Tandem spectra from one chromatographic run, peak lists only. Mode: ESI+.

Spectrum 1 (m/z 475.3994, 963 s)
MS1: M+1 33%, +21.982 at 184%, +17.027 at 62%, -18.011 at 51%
64.9773:439 153.0633:198 171.0136:999 216.1051:242 228.9844:306 272.7351:245 347.0628:260 347.9566:276

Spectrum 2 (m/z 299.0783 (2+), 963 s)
73.0467:21 91.0574:27 135.0032:12 233.9093:11 267.0189:15 268.9965:35 272.6811:11 283.0471:103 285.0281:171 301.0587:999

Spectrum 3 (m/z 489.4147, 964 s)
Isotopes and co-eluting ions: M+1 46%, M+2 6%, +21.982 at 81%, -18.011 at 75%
52.2707:658 58.3076:705 60.3529:760 64.9800:833 81.8088:859 103.2572:933 104.4906:933 184.6818:966 240.7495:904 255.2232:921 294.4017:999

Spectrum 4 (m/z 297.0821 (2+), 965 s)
73.0466:21 91.0571:26 225.0424:22 265.0192:19 266.9980:33 281.0502:105 283.0298:180 299.0609:999

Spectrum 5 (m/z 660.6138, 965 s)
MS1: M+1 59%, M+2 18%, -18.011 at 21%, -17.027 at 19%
61.0620:27 118.9273:35 138.0648:39 153.0029:198 155.0185:197 171.0136:999 199.8564:32 236.7552:31 391.3052:317 643.5820:189

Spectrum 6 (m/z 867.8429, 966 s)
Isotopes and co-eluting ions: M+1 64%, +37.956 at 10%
85.1007:711 91.9913:562 239.9843:548 259.8359:518 299.1163:623 328.8278:657 377.9812:616 568.5569:999 666.0211:718

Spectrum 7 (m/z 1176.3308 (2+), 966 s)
167.0552:165 223.0630:125 225.0425:415 268.9774:166 285.0089:912 286.0103:250 287.0073:135 299.0613:942 300.0605:294 342.9957:116 344.9750:158 355.0688:953 356.0690:465 357.0679:223 359.0280:999 360.0273:316 361.0258:268 429.0881:203

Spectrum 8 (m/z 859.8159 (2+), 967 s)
69.0696:234 81.0698:303 83.0852:375 95.0856:329 97.1015:334 109.1009:545 110.0062:225 121.1542:209 210.0899:258 268.7921:213 351.4329:255 485.5866:277 560.5311:999 578.9551:289 580.5249:700 586.5416:506 674.4704:268 696.5095:267

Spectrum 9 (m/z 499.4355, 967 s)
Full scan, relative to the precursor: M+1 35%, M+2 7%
52.0622:14 116.1530:21 137.0087:22 153.0031:196 155.0186:226 171.0136:999 223.1180:62 239.1121:159 379.4211:19 391.3054:91 407.3036:20 430.9522:22 434.1995:18 447.5142:18 475.3985:71

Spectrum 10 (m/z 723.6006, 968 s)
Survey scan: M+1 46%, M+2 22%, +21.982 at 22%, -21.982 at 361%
58.9420:80 164.9869:91 195.8228:96 221.0552:91 723.5997:999

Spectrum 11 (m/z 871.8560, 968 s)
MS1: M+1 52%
61.9350:513 65.9207:488 67.0504:573 94.9231:608 98.0949:594 112.9484:576 135.1162:652 142.8851:593 184.0728:699 327.8346:533 356.1953:758 356.4273:633 426.1898:671 483.1753:664 536.7464:665 572.5739:999 803.4500:727

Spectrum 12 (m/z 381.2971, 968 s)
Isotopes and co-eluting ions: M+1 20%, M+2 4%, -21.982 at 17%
78.9568:140 88.9977:156 91.9915:189 152.8133:179 173.8700:158 214.9846:193 229.0018:208 233.8374:185 366.1790:170 373.7567:206 381.2932:999

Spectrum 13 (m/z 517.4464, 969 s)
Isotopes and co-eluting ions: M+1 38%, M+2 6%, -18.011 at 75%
51.0114:454 78.0032:455 79.0002:451 79.9823:440 89.9243:485 91.9908:999 216.2498:479 364.0421:468 370.7337:523 444.2122:503 508.0342:515

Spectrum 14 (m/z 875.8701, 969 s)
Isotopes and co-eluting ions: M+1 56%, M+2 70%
81.0692:702 95.0854:934 422.3304:877 622.3242:847 675.4069:859 698.1846:999

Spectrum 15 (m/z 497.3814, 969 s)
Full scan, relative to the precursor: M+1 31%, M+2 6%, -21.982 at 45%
70.0006:306 283.0704:337 302.7778:358 324.2429:410 369.8007:351 497.3794:999

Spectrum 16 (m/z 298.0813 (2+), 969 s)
91.0573:16 226.0424:16 266.0200:13 267.9980:36 282.0197:13 282.0502:99 283.0305:21 284.0304:181 300.0614:999

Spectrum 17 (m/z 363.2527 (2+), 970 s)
50.6196:12 55.9610:13 57.0700:969 77.5086:15 89.4409:16 92.2632:15 99.1167:38 104.9919:34 113.2644:17 149.0231:999 167.0334:24 174.4847:20 199.5054:18 272.6927:20 298.8006:19 300.0424:15 346.3475:23

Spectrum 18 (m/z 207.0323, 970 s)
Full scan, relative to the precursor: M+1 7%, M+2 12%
53.8927:319 60.0556:999 62.0230:290 64.9773:358 88.0647:263 95.0858:307 109.1103:276 189.1642:368 207.0322:730

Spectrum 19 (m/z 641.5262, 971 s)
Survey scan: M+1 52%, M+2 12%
109.9828:363 266.9203:346 273.1816:999 371.3309:363 641.5236:726

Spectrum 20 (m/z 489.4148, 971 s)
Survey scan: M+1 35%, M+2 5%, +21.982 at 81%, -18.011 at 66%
54.8312:667 99.6895:758 104.6858:773 111.3800:777 116.5734:859 141.0025:870 144.5881:851 180.5920:965 205.4088:822 219.6604:887 241.8230:985 270.3541:999

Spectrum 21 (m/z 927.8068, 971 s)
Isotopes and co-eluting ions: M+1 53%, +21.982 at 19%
74.9360:508 81.0697:794 81.8968:544 95.0854:699 109.1016:608 121.1223:565 482.7070:662 532.2818:665 582.5412:999 721.8123:673

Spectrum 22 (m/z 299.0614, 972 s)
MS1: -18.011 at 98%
73.0467:143 75.0437:68 76.9735:71 91.0571:123 102.9563:60 103.8827:61 135.0027:111 163.7948:64 173.9567:63 187.1080:77 201.8135:62 227.0404:93 267.0167:79 268.9959:222 283.0484:560 285.0280:999 299.0620:271

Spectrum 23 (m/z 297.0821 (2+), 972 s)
73.0466:17 91.0571:22 225.0426:23 265.0190:17 266.9985:27 281.0502:100 283.0298:158 299.0610:999

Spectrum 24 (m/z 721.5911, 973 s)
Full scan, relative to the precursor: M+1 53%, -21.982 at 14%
167.9301:211 177.9064:206 262.1804:232 353.2441:999

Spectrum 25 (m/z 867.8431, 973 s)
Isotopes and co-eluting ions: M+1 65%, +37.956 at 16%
86.0357:537 89.1065:559 113.9532:565 149.9669:575 221.2761:556 272.0096:619 402.1198:637 407.4395:581 432.1812:652 444.4425:569 455.1093:573 523.8091:655 568.5585:999 788.4120:742

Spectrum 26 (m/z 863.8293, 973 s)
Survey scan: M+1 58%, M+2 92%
67.0543:350 71.0855:317 81.0698:590 83.0855:645 95.0854:872 109.1014:406 135.1162:358 214.7923:334 231.1391:324 384.0526:310 391.2097:297 442.6703:325 564.5457:714 580.5256:486 589.5628:351 590.5591:999 699.5686:332 754.5947:375

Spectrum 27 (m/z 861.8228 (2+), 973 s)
65.5665:296 71.0853:392 73.0461:291 81.0699:477 83.0853:480 85.1012:347 95.0854:687 109.1010:510 121.1310:353 184.0735:365 249.6268:332 301.2140:346 354.9774:394 358.4293:300 369.5982:297 562.5359:999 580.5262:821 588.5510:583

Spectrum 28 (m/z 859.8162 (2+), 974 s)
65.0564:318 81.0699:414 83.8780:347 91.9978:771 95.0853:630 138.2400:410 139.4242:358 159.8831:346 191.0886:356 217.3885:341 267.8772:450 483.4569:441 537.3676:475 554.2527:399 560.5257:999 580.5252:726 586.5511:796 608.5538:384

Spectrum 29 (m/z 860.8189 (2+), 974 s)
67.0543:410 81.0697:547 83.0855:482 85.1012:576 95.0854:642 97.1014:538 107.7540:423 169.5529:414 175.8803:412 184.0735:999 184.9722:574 191.2887:402 222.3761:428 402.3283:481 561.5435:748 587.5501:942 621.5417:487 745.7220:472

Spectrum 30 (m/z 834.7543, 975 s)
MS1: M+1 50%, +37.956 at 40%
67.0543:912 69.0699:973 71.0852:574 81.0695:934 83.0857:609 95.0853:999 97.1012:849 121.1013:894 135.1174:706 311.2587:625 589.5524:768 692.9127:697 834.7471:856

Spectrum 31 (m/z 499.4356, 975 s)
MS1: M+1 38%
61.9856:17 137.0085:25 153.0033:173 155.0188:200 164.9200:29 171.0136:999 223.1168:90 239.1127:158 259.2131:20 391.3059:123 461.4236:20 475.3990:97

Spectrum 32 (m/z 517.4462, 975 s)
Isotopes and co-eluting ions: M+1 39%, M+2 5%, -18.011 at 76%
62.9740:707 104.9922:711 115.1137:866 124.1507:960 245.7782:999 265.2089:728 297.9969:818

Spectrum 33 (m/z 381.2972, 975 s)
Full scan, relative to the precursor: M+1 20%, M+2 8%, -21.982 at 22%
58.9576:175 69.0695:167 73.9509:144 173.9237:173 200.8672:179 271.8560:213 356.0924:202 381.2942:999

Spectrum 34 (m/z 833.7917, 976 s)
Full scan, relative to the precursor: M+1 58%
67.0544:532 69.0699:504 71.0854:961 77.0944:436 83.0852:468 95.0851:573 121.1439:441 148.9710:513 150.9915:487 355.1571:478 534.5038:999 552.5007:864 701.9641:542

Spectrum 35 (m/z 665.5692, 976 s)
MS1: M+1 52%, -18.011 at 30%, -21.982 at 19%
97.8575:163 100.1119:710 102.9079:178 120.0129:190 272.3192:190 366.3704:268 373.3815:173 381.3842:819 383.4004:999 458.7253:202 647.6393:667 665.5648:484

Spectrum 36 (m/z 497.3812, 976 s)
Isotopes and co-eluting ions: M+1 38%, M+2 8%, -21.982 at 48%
54.0764:396 80.9477:478 89.8798:449 91.9976:999 497.3804:989

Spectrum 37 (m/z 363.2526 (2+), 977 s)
57.0701:994 68.1515:19 88.5282:17 99.1169:37 103.1924:16 104.9922:36 121.1482:16 138.7679:15 149.0232:999 165.8556:17 167.0340:18 174.5446:19 178.7140:20 227.9347:21 261.0913:15 314.4253:20 314.9208:17 355.7818:21

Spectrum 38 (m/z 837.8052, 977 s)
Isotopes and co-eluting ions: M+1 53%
71.0855:799 74.0955:662 81.0702:839 84.0804:698 85.1011:800 95.0856:999 244.9121:880 354.9857:816

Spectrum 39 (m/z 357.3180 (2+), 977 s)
61.0105:67 65.8101:23 75.0261:58 77.0051:160 78.3940:23 79.0209:62 82.7957:22 91.0574:24 91.9971:52 93.0363:45 95.0157:999 102.9893:23 105.0362:63 113.0262:38 117.0728:82 129.9487:22 131.0885:46 209.0780:59

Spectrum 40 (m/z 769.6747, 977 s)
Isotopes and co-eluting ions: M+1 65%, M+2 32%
107.1159:202 213.0051:256 214.9852:243 229.0007:999 243.0296:222 529.8434:240

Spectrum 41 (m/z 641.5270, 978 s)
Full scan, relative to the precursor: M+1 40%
60.9698:172 105.0698:260 170.1342:181 185.0290:220 214.1975:210 273.1837:999 273.2095:183 337.3373:205 379.3278:172 386.3410:287 641.5270:482

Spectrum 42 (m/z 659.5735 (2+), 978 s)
83.6426:454 88.9918:516 103.1598:563 104.6740:513 110.1149:511 174.0521:548 184.2073:545 205.2969:496 255.1533:515 270.5587:598 272.6489:580 272.6783:504 291.2281:999 297.4953:533 482.8018:619

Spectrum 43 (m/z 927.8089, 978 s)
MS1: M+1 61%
71.0853:730 81.0698:841 93.0695:622 95.0856:617 109.1006:630 309.9087:654 432.2747:619 485.5471:598 520.4953:757 582.5389:999

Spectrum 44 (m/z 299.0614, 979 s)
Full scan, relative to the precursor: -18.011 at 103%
62.9817:82 73.0468:143 80.9479:96 89.0826:57 91.0574:136 92.0418:52 99.1059:55 105.0708:56 135.0028:135 166.8880:57 206.1167:59 227.0394:105 268.9983:148 283.0483:469 285.0276:999 299.0613:331

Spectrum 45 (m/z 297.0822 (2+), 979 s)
73.0467:25 91.0572:31 225.0426:26 265.0197:17 266.9983:34 281.0504:110 283.0298:205 299.0611:999

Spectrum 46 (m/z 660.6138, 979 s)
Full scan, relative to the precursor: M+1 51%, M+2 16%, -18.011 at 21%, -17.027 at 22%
106.0787:30 126.0639:28 137.0085:33 139.0237:31 153.0033:180 155.0188:221 171.0137:999 196.0480:33 219.1412:29 347.8633:34 391.3052:352 417.4933:34 491.9083:34 578.3994:35 625.5904:40 643.5896:153

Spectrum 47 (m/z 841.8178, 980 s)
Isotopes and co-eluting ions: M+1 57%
59.0768:616 62.9056:553 81.0696:755 271.8517:669 310.0855:703 345.7452:757 411.0427:702 413.8785:740 500.8041:754 558.5085:805 560.5283:811 697.6329:999

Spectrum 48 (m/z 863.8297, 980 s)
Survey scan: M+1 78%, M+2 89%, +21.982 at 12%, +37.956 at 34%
83.0852:632 95.0856:705 107.0851:425 174.1421:425 198.1944:427 356.2370:466 431.1556:449 590.5607:999 629.3162:473

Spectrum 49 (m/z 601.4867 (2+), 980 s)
55.0544:257 67.0541:712 69.0699:493 81.0697:999 83.0854:498 93.0697:332 95.0852:706 97.1008:238 109.1011:470 121.1013:201 123.1169:272 135.1168:264 197.0117:186 213.0054:175 214.9849:416 229.0006:785 265.2516:170 281.1042:174

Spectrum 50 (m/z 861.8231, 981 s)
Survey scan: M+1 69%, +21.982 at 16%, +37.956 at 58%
69.0698:451 95.0856:455 260.1457:419 266.9792:442 288.9028:415 562.5374:999 651.6696:485

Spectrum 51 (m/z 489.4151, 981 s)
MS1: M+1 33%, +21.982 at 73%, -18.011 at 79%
59.0215:705 64.9057:640 77.0881:639 88.9276:721 180.1005:735 190.1228:799 265.9780:999 289.9771:803 355.8401:866

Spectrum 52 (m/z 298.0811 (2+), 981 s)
73.0467:11 91.0572:26 225.0419:11 226.0423:13 267.9985:34 282.0505:108 283.0289:11 284.0303:193 300.0616:999

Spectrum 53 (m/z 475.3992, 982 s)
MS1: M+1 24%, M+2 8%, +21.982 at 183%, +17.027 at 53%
56.0560:193 64.9773:309 121.1104:314 171.0138:999 174.1222:278 228.9831:368 306.7342:357 316.6635:301 357.1480:387 460.9926:273 471.9302:279

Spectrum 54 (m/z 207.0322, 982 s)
60.0557:901 64.9773:304 95.0849:307 105.0698:325 147.8094:304 189.0904:479 207.0327:999

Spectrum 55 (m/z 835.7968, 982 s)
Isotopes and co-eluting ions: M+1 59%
58.0734:283 69.0699:500 71.0855:576 81.0698:590 83.0853:390 85.1006:302 95.0853:722 97.1010:524 109.0604:275 109.1010:599 111.1163:417 505.4279:386 536.5135:999 562.5258:986

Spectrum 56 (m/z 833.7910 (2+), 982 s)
69.0699:288 71.0852:352 83.0855:464 91.9978:482 95.0854:665 109.1011:393 119.7401:259 176.3371:242 187.7749:245 284.0894:254 356.2082:353 534.5043:999 552.4958:526 560.5220:871 562.5357:441 580.5270:660 588.5574:494 606.7057:293

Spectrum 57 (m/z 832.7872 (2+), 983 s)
60.2450:310 69.0696:554 71.0851:384 75.7834:317 81.0698:408 83.0856:528 95.0853:601 97.1007:411 104.9952:335 123.3293:332 126.3952:379 131.3296:377 184.0728:999 276.6718:347 423.8174:445 553.4941:434 559.5146:701 799.8615:463

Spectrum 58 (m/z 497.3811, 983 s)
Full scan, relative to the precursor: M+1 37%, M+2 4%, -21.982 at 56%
89.8833:643 202.7948:819 241.8022:888 356.1884:813 497.3818:999

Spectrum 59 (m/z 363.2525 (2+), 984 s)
57.0700:969 64.3788:14 73.5059:16 77.0778:16 80.9480:18 88.9777:16 99.1165:36 104.9921:28 144.3866:18 149.0231:999 152.3244:17 167.0330:41 174.7551:17 182.6857:16 215.7977:18 228.1094:21 288.6653:16 355.2221:21

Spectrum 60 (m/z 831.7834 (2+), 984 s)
69.0700:492 71.0855:472 81.0697:595 83.0855:390 85.1009:501 91.9981:554 95.0854:934 99.0985:402 109.1014:425 174.6646:380 242.7943:404 532.4974:999 552.4946:538 558.5172:866 580.5236:502 610.7982:437 698.0616:381 782.0968:395

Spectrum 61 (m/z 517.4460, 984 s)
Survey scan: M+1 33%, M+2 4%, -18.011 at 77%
53.9222:439 68.0455:563 91.9976:999 127.1120:518 171.0143:637 221.7926:599 265.1750:657

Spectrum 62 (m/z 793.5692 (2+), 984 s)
57.0700:546 67.0544:320 69.0696:653 71.0854:517 81.0699:489 83.0854:491 85.1010:471 95.0854:974 109.1011:358 111.0804:318 121.1006:314 135.1169:463 390.0392:264 463.6310:277 476.2856:268 522.4572:705 553.5045:351 605.5464:999

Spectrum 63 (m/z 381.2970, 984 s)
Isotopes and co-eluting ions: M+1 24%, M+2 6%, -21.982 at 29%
97.0792:190 109.1010:256 197.1045:216 225.2742:279 381.2923:999

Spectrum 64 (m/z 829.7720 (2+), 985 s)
71.0854:607 81.0696:605 83.0851:449 91.9923:765 95.0853:666 97.1012:500 109.1005:392 116.3998:490 133.6941:360 135.1169:474 195.5377:409 295.4347:395 335.8409:397 523.4708:841 530.4891:738 556.5075:855 570.5449:999 723.4825:459

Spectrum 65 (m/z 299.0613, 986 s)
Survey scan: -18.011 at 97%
62.9818:55 71.0117:53 73.0467:75 74.0976:49 80.9475:53 91.0573:134 102.0969:52 215.0776:61 267.0179:95 268.9968:139 272.0431:61 281.0562:70 283.0493:569 285.0274:999 299.0616:256

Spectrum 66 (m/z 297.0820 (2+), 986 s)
73.0467:26 91.0572:31 225.0424:25 265.0189:18 266.9981:37 281.0503:98 283.0297:186 299.0609:999

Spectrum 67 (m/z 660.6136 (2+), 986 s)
57.8147:25 63.4547:30 73.6253:33 97.1101:36 153.0032:172 155.0184:190 158.8570:31 169.2662:33 171.0137:999 252.2689:51 253.4014:39 264.2691:255 282.2801:39 292.2998:81 391.3036:328 407.2982:62 625.5826:46 643.5872:198

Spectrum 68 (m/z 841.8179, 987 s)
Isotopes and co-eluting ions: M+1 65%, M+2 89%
59.0764:560 84.0793:639 88.9923:527 95.0853:894 119.1584:451 243.9597:535 348.0115:503 355.2850:549 377.7144:537 456.3320:561 494.2543:577 542.5352:999 562.5277:752 579.7436:625 733.4924:723 766.7870:518

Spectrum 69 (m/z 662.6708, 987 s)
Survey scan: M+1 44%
61.9958:24 86.0784:30 136.0608:30 171.0136:60 172.0136:42 173.0112:67 253.2713:108 254.1015:30 261.3113:31 265.2733:59 266.2748:999 284.2856:112 284.7616:31 294.3053:190 312.3183:62 369.3515:37

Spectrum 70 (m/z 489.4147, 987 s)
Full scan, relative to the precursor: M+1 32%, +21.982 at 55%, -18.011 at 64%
72.0025:645 88.9277:681 91.9988:778 131.9561:786 146.9632:999 206.1501:773 281.1418:692 291.2741:896

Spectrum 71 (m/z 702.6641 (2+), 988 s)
99.3899:76 105.0696:253 106.0726:70 117.0697:139 131.0852:235 145.1018:77 215.4324:70 225.8629:74 355.2934:81 356.3000:117 384.3257:600 385.3279:999 386.7359:75 401.3512:219 402.3538:370 648.2061:73 666.5963:189 702.6591:744

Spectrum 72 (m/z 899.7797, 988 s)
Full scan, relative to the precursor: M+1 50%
67.0543:373 71.0853:683 72.0014:426 81.0697:855 83.0852:580 91.9909:921 93.0612:413 95.0853:842 102.9335:427 109.1015:486 129.1182:474 133.9090:432 184.0727:941 424.3257:485 554.5139:999

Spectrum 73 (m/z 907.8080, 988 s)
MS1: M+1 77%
73.9074:404 91.9983:999 95.0852:724 109.1013:463 138.9746:406 199.8853:435 215.7740:427 252.0749:472 280.9326:463 323.9463:586 562.5383:991

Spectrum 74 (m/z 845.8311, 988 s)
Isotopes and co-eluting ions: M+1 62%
65.9144:559 95.0856:999 119.0436:557 125.9577:568 144.1441:693 278.8620:699 279.2203:619 388.2937:973 440.4101:722 702.9476:834 724.3372:678

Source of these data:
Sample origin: Homo sapiens
Acquired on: Thermo Q Exactive Orbitrap
Time: 24 hours
Genotype: wild type
Material: lung cancer cells
Treatment: 13C3 serine tracer
Method: reversed phase C18, positive mode
Strain: A549
Title: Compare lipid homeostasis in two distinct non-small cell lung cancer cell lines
